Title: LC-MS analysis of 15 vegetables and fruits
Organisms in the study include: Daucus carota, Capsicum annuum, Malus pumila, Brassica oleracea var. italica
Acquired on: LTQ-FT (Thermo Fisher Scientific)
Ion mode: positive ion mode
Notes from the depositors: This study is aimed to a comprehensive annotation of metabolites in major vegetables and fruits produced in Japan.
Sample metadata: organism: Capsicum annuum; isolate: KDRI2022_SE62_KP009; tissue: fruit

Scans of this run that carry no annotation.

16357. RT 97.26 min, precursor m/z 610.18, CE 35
592.50 6
576.91 5
371.09 5
355.06 100
280.97 7
267.06 17
221.09 8

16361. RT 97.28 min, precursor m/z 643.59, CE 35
626.46 4
625.39 17
607.06 4
337.49 4
336.33 41
335.38 100
309.37 6
308.37 5

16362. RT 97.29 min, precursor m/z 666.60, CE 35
650.81 11
649.41 100
618.51 16
607.42 10
593.44 20
553.40 11
535.07 30
491.26 11
439.50 9
417.73 14
359.16 11
344.98 12
313.26 12
287.03 51

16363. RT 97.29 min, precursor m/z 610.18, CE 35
355.02 100
281.03 9
267.08 22
221.00 5

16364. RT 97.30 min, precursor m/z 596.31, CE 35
579.29 26
578.22 10
577.41 11
561.24 100
433.46 4
353.29 15
335.21 6
261.25 4
243.15 5

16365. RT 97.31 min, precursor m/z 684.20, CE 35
668.40 4
625.42 5
429.10 100
358.80 7
355.18 16
341.07 49
325.12 6
267.10 5

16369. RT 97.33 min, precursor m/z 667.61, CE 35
649.54 100
632.11 15
631.48 13
611.09 16
573.48 16
535.26 44
470.49 17
449.15 20
429.27 13
417.37 16
359.26 13
341.08 13
287.03 79
218.91 25

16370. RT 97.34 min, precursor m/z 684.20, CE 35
667.53 5
666.61 5
665.58 6
625.44 9
429.01 100
358.16 4
355.08 18
341.03 50
324.95 5
267.03 5

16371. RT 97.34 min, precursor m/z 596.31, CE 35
579.26 46
578.49 9
577.60 15
561.33 100
560.72 14
507.34 6
455.19 5
353.36 14
337.43 5
335.23 11
261.18 11

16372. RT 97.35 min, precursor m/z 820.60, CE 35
803.50 100
802.89 76
774.75 5
759.53 9
715.13 13
640.98 4
635.09 10
626.32 5
583.63 4
489.29 4
441.41 5
440.49 4
308.95 7
301.21 19

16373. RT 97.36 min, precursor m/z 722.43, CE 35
704.27 9
703.44 15
689.74 6
686.72 16
685.85 5
514.60 6
448.25 8
441.08 100
413.36 8
393.62 8
363.13 15
345.17 24
309.42 5
246.94 8

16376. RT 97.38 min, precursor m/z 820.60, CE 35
820.80 7
803.50 100
802.87 60
785.40 7
759.48 9
715.34 7
635.29 17
628.15 9
591.27 9
397.08 6
353.15 20
344.91 8
300.95 16
265.20 9

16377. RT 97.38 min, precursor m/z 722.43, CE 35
705.72 31
703.42 17
686.94 34
679.56 18
643.59 9
588.75 9
440.97 100
405.09 12
381.21 14
363.19 10
351.33 9
345.08 11
327.03 20
309.57 15

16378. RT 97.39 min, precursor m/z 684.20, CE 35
665.43 6
642.68 8
625.63 6
429.03 100
355.14 17
341.04 48
325.08 7

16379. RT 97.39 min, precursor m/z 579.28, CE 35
561.37 100
560.73 30
525.33 5
507.41 6
489.38 4
401.35 5
353.26 38
335.23 6
261.19 18
243.05 6

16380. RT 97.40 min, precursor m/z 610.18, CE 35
593.59 8
592.96 6
592.27 8
561.34 8
371.11 8
356.11 100
355.09 94
281.92 10
281.12 19
268.00 25
267.07 30
251.97 5
222.26 5
221.16 7

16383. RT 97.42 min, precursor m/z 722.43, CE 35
704.26 19
703.61 22
691.99 10
686.54 19
685.83 10
677.65 15
667.45 8
539.74 8
441.06 100
422.95 28
363.23 12
345.39 22
327.26 11
246.93 9

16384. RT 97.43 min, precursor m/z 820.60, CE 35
803.34 100
764.44 4
759.33 5
715.50 5
639.97 5
635.31 8
353.17 4
300.90 7

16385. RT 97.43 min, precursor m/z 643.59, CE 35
627.26 15
626.57 18
625.74 6
577.48 10
459.18 100
415.30 7
353.29 6
349.46 4
337.53 23
336.43 35
335.45 41
309.36 6
308.44 5
225.04 4

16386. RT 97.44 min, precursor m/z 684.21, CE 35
667.48 12
666.71 14
626.32 9
625.36 21
446.01 6
429.97 100
429.00 95
356.08 16
355.00 18
341.99 21
341.10 57
326.12 12
325.02 9
267.04 8

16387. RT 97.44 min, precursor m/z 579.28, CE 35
561.30 100
560.50 11
547.33 6
543.38 4
525.30 4
353.19 20
335.33 7
261.12 9

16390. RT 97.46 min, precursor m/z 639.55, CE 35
639.16 7
621.46 100
620.83 14
611.50 19
604.59 9
593.95 8
590.36 10
551.08 7
539.91 7
406.97 55
389.19 80
387.07 50
371.29 29
311.30 8

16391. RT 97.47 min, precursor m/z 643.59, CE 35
627.15 21
626.17 30
601.21 4
597.81 11
591.19 5
577.08 5
570.38 6
459.27 100
430.46 4
337.39 9
336.36 41
335.42 36
309.41 13
308.28 4

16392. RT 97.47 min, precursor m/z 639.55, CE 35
622.97 18
622.36 70
621.42 15
612.54 18
573.26 14
407.10 43
390.44 38
389.37 36
388.24 21
387.43 31
371.20 14
335.52 34
333.38 100
322.70 16

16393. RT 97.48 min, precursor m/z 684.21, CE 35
667.63 11
666.65 10
643.10 8
642.32 6
625.39 27
430.06 100
429.03 92
358.72 5
355.08 20
342.07 30
341.00 55
326.21 5
325.14 7
267.17 6

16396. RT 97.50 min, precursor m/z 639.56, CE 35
621.44 73
611.51 27
603.24 9
548.59 6
406.92 61
389.28 100
387.20 33
373.27 8
371.29 35
369.10 11
335.35 6
287.26 8
204.82 8
201.05 6

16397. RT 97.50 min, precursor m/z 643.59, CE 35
627.68 11
627.05 18
626.30 9
608.92 5
523.12 6
459.14 100
430.78 5
371.09 10
337.50 5
336.44 35
335.42 48
309.13 6
264.91 9
240.87 5

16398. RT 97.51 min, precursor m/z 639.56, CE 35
622.53 87
621.74 31
612.61 44
611.89 16
591.40 17
407.63 18
406.63 28
390.35 63
389.46 53
371.38 15
361.91 21
335.41 29
333.38 100
306.29 27

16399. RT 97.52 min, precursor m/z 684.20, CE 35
667.43 7
666.52 10
649.05 6
642.34 6
625.55 18
430.02 65
429.02 100
359.64 6
355.99 12
355.11 29
342.12 26
341.01 51
325.99 7
324.97 9

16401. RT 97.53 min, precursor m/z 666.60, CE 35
649.36 57
648.43 48
610.26 32
608.76 100
589.94 22
581.38 26
576.12 28
550.72 29
535.21 44
497.66 27
473.35 21
344.69 21
309.28 23
287.14 63

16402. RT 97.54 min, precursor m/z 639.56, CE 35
621.49 65
611.40 36
603.22 7
584.81 9
467.26 6
429.80 7
407.09 13
406.40 15
389.27 100
387.17 42
371.34 18
340.95 11
331.21 7
287.04 7

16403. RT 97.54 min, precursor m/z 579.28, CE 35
561.25 100
544.21 4
353.23 19
261.23 7
243.24 10

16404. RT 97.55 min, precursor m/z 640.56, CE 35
622.53 78
621.75 28
612.50 31
611.54 17
609.09 18
604.54 9
407.65 42
406.83 26
389.96 83
388.61 16
371.52 9
367.28 11
333.26 100
249.35 18

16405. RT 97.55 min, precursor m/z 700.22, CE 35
685.33 89
684.50 98
683.35 100
666.99 36
665.84 75
628.13 38
621.28 43
503.34 48
462.54 50
445.07 53
431.19 42
429.22 83
371.19 40
340.99 34

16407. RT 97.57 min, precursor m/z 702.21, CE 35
685.17 34
684.29 28
683.58 62
652.57 21
642.91 22
481.38 17
445.06 24
429.01 100
370.90 21
355.13 64
341.34 16
261.57 21
223.02 25
196.72 20

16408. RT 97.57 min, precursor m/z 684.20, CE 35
668.44 11
667.46 15
626.53 29
431.01 100
430.03 70
429.09 82
360.47 11
358.75 13
357.07 18
356.07 13
343.11 44
341.98 33
341.01 49
268.92 12

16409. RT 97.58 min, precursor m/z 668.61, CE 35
650.44 100
634.15 16
632.22 37
619.22 27
601.47 30
587.31 27
583.01 17
556.01 15
536.12 15
448.97 26
429.22 33
389.35 20
370.84 14
288.16 22

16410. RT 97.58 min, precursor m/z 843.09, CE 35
825.51 100
824.31 21
807.05 18
793.37 26
784.82 19
761.54 17
594.45 18
587.52 32
579.01 30
491.43 37
473.55 16
385.23 29
326.02 20
325.39 17

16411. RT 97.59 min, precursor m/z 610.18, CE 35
595.06 7
593.79 20
507.19 5
370.91 6
357.11 100
356.10 41
355.07 54
305.30 9
283.03 6
280.94 8
269.04 20
267.98 13
267.00 18
253.12 6

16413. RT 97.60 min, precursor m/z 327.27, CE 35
310.15 100
292.17 7
282.13 5
250.22 6
228.19 6
214.16 6

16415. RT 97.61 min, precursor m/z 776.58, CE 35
759.29 100
758.67 13
757.49 8
741.16 9
740.52 4
739.50 7
715.30 7
694.93 6
671.66 5
655.22 4
591.22 8
426.24 4
388.86 5
301.25 11

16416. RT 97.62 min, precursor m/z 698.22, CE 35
680.58 61
679.68 100
666.26 50
651.60 30
649.40 36
637.30 41
601.03 26
523.51 24
449.34 22
437.77 22
429.24 80
363.68 27
340.93 36
317.95 27

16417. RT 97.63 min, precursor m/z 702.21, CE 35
685.25 17
684.48 83
683.51 100
666.75 21
641.34 17
634.34 29
486.40 22
477.49 16
441.15 16
429.01 53
412.26 29
396.51 30
358.46 23
207.16 23

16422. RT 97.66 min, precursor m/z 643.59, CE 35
625.28 7
336.44 38
335.40 100
308.37 7

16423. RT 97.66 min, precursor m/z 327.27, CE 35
310.16 100
292.25 4
282.19 6
250.38 5
249.62 5

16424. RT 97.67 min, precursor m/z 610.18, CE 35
591.46 5
370.94 4
355.14 100
281.04 10
267.06 19
221.05 6

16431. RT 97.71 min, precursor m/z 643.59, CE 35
625.41 11
607.70 4
336.49 30
335.44 100
308.49 4

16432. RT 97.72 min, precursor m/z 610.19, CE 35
592.51 5
371.09 6
355.12 100
281.06 10
267.04 20
221.12 7

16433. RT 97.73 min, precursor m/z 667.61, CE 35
650.40 30
649.65 56
648.99 89
635.81 34
593.19 30
534.98 80
429.12 100
417.33 18
399.19 22
397.55 20
389.44 19
387.15 22
312.42 23
287.08 94

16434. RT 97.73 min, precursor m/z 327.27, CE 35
310.20 100
292.29 5
282.09 8
250.07 6
228.06 5
214.17 6

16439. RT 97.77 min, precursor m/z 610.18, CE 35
576.80 4
355.03 100
281.09 9
266.93 18
221.11 6

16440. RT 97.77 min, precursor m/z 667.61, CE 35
667.59 11
649.42 100
631.42 13
623.53 15
535.35 44
504.19 16
429.04 36
421.41 16
397.41 12
336.71 15
288.08 26
287.06 51
218.86 13
206.92 12

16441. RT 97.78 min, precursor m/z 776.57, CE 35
759.33 100
758.70 22
684.30 4
671.29 6
591.32 10
441.07 4
397.25 5
352.94 5
309.01 8
301.06 6

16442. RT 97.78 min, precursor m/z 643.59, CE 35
625.41 13
337.34 4
336.43 23
335.46 100
308.39 5

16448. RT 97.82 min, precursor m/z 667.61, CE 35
649.41 100
635.39 11
609.16 9
537.44 8
535.20 12
467.52 11
444.28 11
439.39 9
429.16 23
419.04 8
415.50 10
389.24 10
341.05 23
286.95 37

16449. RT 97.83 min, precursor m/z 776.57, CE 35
759.26 100
758.55 7
716.56 5
715.25 4
591.48 5
397.16 6
308.96 4
257.15 9

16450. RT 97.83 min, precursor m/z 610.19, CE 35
593.66 6
592.37 8
561.26 5
372.08 5
356.11 100
354.96 65
284.85 5
282.15 6
281.18 13
268.10 12
266.95 20

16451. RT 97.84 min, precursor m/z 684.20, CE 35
665.55 6
642.81 4
625.34 11
429.05 100
358.65 5
355.07 18
340.99 54
281.17 4

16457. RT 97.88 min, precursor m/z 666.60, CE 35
648.78 62
648.03 77
635.37 57
617.31 100
599.29 66
563.71 32
540.63 34
535.34 37
498.46 35
419.52 46
382.12 39
361.46 44
338.68 32
287.16 75

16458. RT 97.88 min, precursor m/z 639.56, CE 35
621.45 70
611.48 34
579.44 10
521.02 7
429.88 7
413.30 7
407.25 11
406.62 42
404.92 8
389.31 100
387.29 29
371.25 14
369.29 18
333.31 12

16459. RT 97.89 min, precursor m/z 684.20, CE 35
666.64 8
665.47 9
625.48 11
429.11 100
358.72 6
355.11 26
341.11 65
325.06 9

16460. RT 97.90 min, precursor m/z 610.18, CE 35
593.57 14
577.86 6
356.01 100
355.04 80
282.11 6
281.04 5
267.97 17
266.96 15
221.08 7

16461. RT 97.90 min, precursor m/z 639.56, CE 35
623.51 22
622.47 100
621.41 22
612.58 31
594.65 17
591.33 17
407.54 33
406.70 26
390.36 48
389.26 46
372.44 25
371.41 27
335.35 21
333.43 88

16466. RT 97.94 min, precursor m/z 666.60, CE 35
649.13 72
648.25 93
630.37 22
622.54 20
620.49 20
617.53 36
581.34 21
535.16 33
389.04 25
373.46 26
322.34 21
296.16 23
287.07 100
212.93 21

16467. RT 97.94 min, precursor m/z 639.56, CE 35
639.63 14
622.03 13
621.36 97
611.53 24
595.30 9
593.15 10
579.42 11
565.05 10
406.94 43
389.35 100
387.19 41
371.35 22
369.28 12
333.41 17

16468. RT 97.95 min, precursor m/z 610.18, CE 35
593.64 7
592.51 13
489.93 4
372.00 9
356.02 100
355.06 72
285.76 4
281.96 9
281.03 9
268.11 17
266.94 20
222.22 5
221.04 5

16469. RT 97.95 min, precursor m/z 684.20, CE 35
666.68 5
625.54 7
429.00 100
358.59 8
355.10 17
341.03 65
325.09 11
266.93 6

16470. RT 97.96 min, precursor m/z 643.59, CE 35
627.41 17
626.53 23
617.23 9
595.36 14
577.30 16
433.32 10
373.04 17
372.35 16
371.01 17
337.45 48
336.44 100
335.42 87
308.49 13
250.76 9

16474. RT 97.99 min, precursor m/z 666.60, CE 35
649.99 51
648.78 81
647.54 71
638.96 72
634.44 38
617.36 39
610.49 51
595.48 43
594.59 66
554.21 45
553.50 46
535.38 48
355.37 37
287.17 100

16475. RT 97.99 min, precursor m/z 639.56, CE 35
621.55 100
611.41 19
493.35 8
407.04 51
406.29 8
404.95 7
389.33 86
387.29 33
371.36 20
369.29 9
359.37 9
333.47 13
219.07 7
204.92 10

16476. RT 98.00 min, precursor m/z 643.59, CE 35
627.30 12
626.42 50
613.24 6
608.71 15
600.62 9
598.61 16
586.37 6
585.02 9
539.40 6
405.36 10
337.33 16
336.42 100
335.39 36
211.04 6

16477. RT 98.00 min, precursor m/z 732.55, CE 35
715.13 100
668.76 5
547.34 13
494.89 4
353.15 4
301.24 9

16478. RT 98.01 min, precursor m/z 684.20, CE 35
667.33 8
666.33 10
642.81 7
626.51 9
625.38 27
430.02 87
428.95 100
359.72 6
355.98 19
355.02 18
342.07 33
340.98 60
324.94 6
206.97 6

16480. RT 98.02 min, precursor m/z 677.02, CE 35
659.47 58
658.47 100
648.53 26
645.64 26
626.67 20
549.98 32
487.26 36
445.43 20
414.06 29
407.10 30
378.96 35
346.13 28
283.15 41
274.75 29

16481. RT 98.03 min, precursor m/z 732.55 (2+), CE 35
715.20 100
713.70 8
671.27 8
627.47 5
547.39 10
309.10 6
300.94 8
265.02 7

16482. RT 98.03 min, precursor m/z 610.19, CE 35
594.25 5
593.42 6
417.22 6
372.95 7
357.03 100
356.12 39
355.08 56
305.41 5
283.06 14
281.08 12
269.07 15
268.11 10
267.00 21
221.06 6

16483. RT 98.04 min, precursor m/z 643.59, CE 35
627.28 18
626.24 36
600.11 8
591.00 8
440.45 10
371.24 17
357.24 14
337.37 28
336.52 85
335.41 100
309.43 10
308.21 17
301.27 7
225.12 8

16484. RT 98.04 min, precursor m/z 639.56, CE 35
622.52 68
621.48 29
612.24 16
498.21 10
482.36 10
476.30 10
406.88 26
390.40 51
389.63 30
388.89 19
387.23 33
369.38 18
335.43 39
333.48 100

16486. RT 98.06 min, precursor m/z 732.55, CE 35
715.24 100
671.26 5
547.27 7
309.26 4
265.02 6
257.03 5

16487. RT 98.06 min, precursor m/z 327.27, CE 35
310.16 100
292.25 5
282.29 8
250.20 5
228.17 4
214.09 4

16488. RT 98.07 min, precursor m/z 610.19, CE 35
594.50 5
593.68 5
578.83 5
372.94 6
372.21 6
371.00 5
357.10 100
356.02 47
355.06 49
283.13 14
281.04 7
269.10 15
268.11 8
267.04 24

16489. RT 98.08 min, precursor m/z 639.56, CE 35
623.40 20
622.55 86
621.51 31
611.57 19
573.51 25
408.10 44
406.89 29
390.33 75
389.41 51
387.48 45
371.45 15
369.32 15
335.41 42
333.38 100

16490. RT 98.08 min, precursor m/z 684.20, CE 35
666.59 13
642.75 10
626.44 12
625.34 11
446.39 4
430.07 100
429.02 92
358.62 9
356.01 15
355.03 13
342.12 35
341.06 55
325.04 12
281.08 9

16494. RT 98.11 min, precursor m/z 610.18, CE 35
370.89 4
355.14 100
281.11 9
267.06 24
221.09 8

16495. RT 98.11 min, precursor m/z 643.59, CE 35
625.40 14
392.15 4
336.42 26
335.41 100

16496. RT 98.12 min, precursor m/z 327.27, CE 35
310.19 100
292.19 5
282.21 7
250.27 7
228.19 5

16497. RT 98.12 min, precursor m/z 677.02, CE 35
658.84 100
657.95 57
641.57 29
639.56 25
619.63 53
618.97 33
589.61 32
558.54 27
546.23 32
485.52 33
326.56 24
315.41 30
311.40 28
304.90 25

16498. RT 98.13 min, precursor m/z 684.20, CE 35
643.19 8
626.46 8
625.50 20
445.48 7
430.09 82
428.96 100
359.78 6
358.62 9
356.17 14
355.10 26
342.10 34
341.09 48
324.92 6
267.01 5

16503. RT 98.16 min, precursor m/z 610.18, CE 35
371.04 5
355.11 100
280.97 10
267.01 19
221.05 7

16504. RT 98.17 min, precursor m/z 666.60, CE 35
649.63 100
607.58 11
593.40 11
580.96 10
535.15 46
515.33 12
477.36 12
465.41 14
429.15 33
423.51 11
389.25 9
329.22 11
287.16 52
247.19 9

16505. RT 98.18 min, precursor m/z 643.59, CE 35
625.46 11
336.41 30
335.34 100
308.22 6
